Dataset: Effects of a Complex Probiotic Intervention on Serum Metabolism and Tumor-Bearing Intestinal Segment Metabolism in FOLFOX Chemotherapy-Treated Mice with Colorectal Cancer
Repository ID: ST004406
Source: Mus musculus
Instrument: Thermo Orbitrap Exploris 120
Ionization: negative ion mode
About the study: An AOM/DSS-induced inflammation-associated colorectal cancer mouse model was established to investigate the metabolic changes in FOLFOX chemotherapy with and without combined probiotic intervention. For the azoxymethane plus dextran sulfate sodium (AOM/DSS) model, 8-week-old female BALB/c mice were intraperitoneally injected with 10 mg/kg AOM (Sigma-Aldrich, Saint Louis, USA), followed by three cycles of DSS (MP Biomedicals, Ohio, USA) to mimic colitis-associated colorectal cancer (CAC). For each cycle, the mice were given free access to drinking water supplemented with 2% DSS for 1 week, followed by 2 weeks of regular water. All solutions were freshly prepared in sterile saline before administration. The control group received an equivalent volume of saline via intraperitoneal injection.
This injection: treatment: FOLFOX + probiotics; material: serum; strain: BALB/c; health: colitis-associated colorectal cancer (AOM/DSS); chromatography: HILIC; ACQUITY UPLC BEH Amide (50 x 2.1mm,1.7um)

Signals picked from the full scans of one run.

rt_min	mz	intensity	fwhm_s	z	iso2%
0.85	195.087	4.7e5	5	-	-
0.85	244.997	4.5e5	13	-	-
0.85	415.178	3.1e5	2	-	-
0.85	86.024	2.4e5	23	-	-
0.85	517.388	2.3e5	5	-	-
0.85	367.211	2.2e5	7	-	-
0.85	112.015	2.2e5	9	-	-
0.85	361.236	1.7e5	4	-	-
0.85	918.581	1.3e5	7	-	-
0.85	162.939	1.2e5	4	-	-
0.85	354.236	9.5e4	5	-	-
0.85	610.370	8.6e4	5	-	-
0.86	892.566	1.5e6	9	-	-
0.86	331.190	1.2e6	3	-	-
0.86	920.597	9.9e5	10	-	-
0.86	169.011	8.3e5	12	-	-
0.86	146.965	4.6e5	9	-	-
0.86	174.055	3.9e5	3	-	-
0.86	143.071	3.5e5	3	-	-
0.86	200.128	3.4e5	19	-	-
0.86	171.986	3.3e5	8	-	-
0.86	187.959	1.5e5	7	-	-
0.86	300.986	1.3e5	4	-	-
0.86	283.255	1.2e5	6	-	-
0.86	595.492	1.2e5	4	-	-
0.87	319.121	1.6e6	4	1	-
0.87	197.006	1.3e6	7	-	-
0.87	299.185	5.7e5	5	-	-
0.87	272.992	2.4e5	7	-	-
0.87	227.091	2.2e5	4	-	-
0.87	337.236	2.0e5	4	-	-
0.87	170.996	1.9e5	8	-	-
0.87	899.682	1.4e5	7	-	-
0.87	364.092	1.2e5	7	-	-
0.87	229.019	1.1e5	9	-	-
0.87	267.071	1.1e5	5	-	-
0.87	790.574	1.0e5	6	-	-
0.87	193.023	8.5e4	3	-	-
0.88	327.253	7.8e5	3	-	-
0.88	778.498	2.5e5	11	1	-
0.88	314.064	2.0e5	13	-	-
0.88	499.245	7.5e4	3	-	-
0.89	363.072	1.4e6	21	1	-
0.89	173.118	7.6e5	5	-	-
0.89	365.088	3.8e5	13	-	-
0.89	208.028	3.4e5	12	-	-
0.89	922.615	2.5e5	20	-	-
0.89	251.077	2.4e5	3	-	-
0.90	257.077	3.2e5	5	-	-
0.90	329.232	1.6e5	19	-	-
0.90	179.038	1.0e5	7	-	-
0.91	307.028	1.7e6	7	1	-
0.91	210.043	1.4e6	12	-	-
0.91	179.988	4.5e5	33	-	-
0.91	901.542	3.9e5	28	1	-
0.91	225.026	3.4e5	7	-	-
0.91	543.022	3.4e5	6	-	-
0.91	130.022	2.5e5	27	-	-
0.91	411.039	2.0e5	6	-	-
0.91	330.037	1.5e5	13	-	-
0.91	233.154	1.4e5	25	-	-
0.91	389.057	1.3e5	6	-	-
0.91	592.356	1.2e5	14	-	-
0.91	187.041	1.2e5	11	-	-
0.91	517.255	1.2e5	17	-	-
0.91	859.530	1.1e5	13	-	-
0.91	1010.635	1.0e5	4	-	-
0.93	1002.590	1.9e6	7	1	27
0.93	1006.620	1.4e6	7	1	28
0.93	237.061	1.4e6	7	1	-
0.93	391.284	1.1e6	5	1	-
0.93	437.073	1.0e6	17	1	-
0.93	1030.620	9.9e5	7	1	21
0.93	508.274	7.3e5	23	-	-
0.93	297.982	5.4e5	9	-	-
0.93	323.002	5.3e5	7	-	-
0.93	471.241	4.7e5	7	1	-
0.93	899.596	4.5e5	5	1	24
0.93	362.076	3.3e5	19	-	-
0.93	158.060	3.1e5	24	-	-
0.93	930.589	2.8e5	5	1	-
0.93	436.076	2.6e5	17	-	-
0.93	127.014	2.4e5	6	-	-
0.93	527.049	2.3e5	5	-	-
0.93	275.093	2.1e5	18	-	-
0.93	339.199	2.1e5	25	-	-
0.93	1174.612	2.0e5	5	-	-
0.93	117.049	1.9e5	6	-	-
0.93	558.996	1.5e5	5	-	-
0.93	167.020	1.4e5	7	-	-
0.93	106.066	1.3e5	3	-	-
0.93	1176.623	1.2e5	4	-	-
0.93	118.992	1.2e5	15	-	-
0.93	179.055	1.1e5	17	-	-
0.93	124.040	9.7e4	17	-	-
0.93	294.992	7.6e4	5	-	-
0.93	305.247	7.6e4	9	-	-
0.94	653.045	1.7e6	5	1	13
0.94	978.590	1.1e6	6	1	-
0.94	637.071	1.0e6	4	1	-
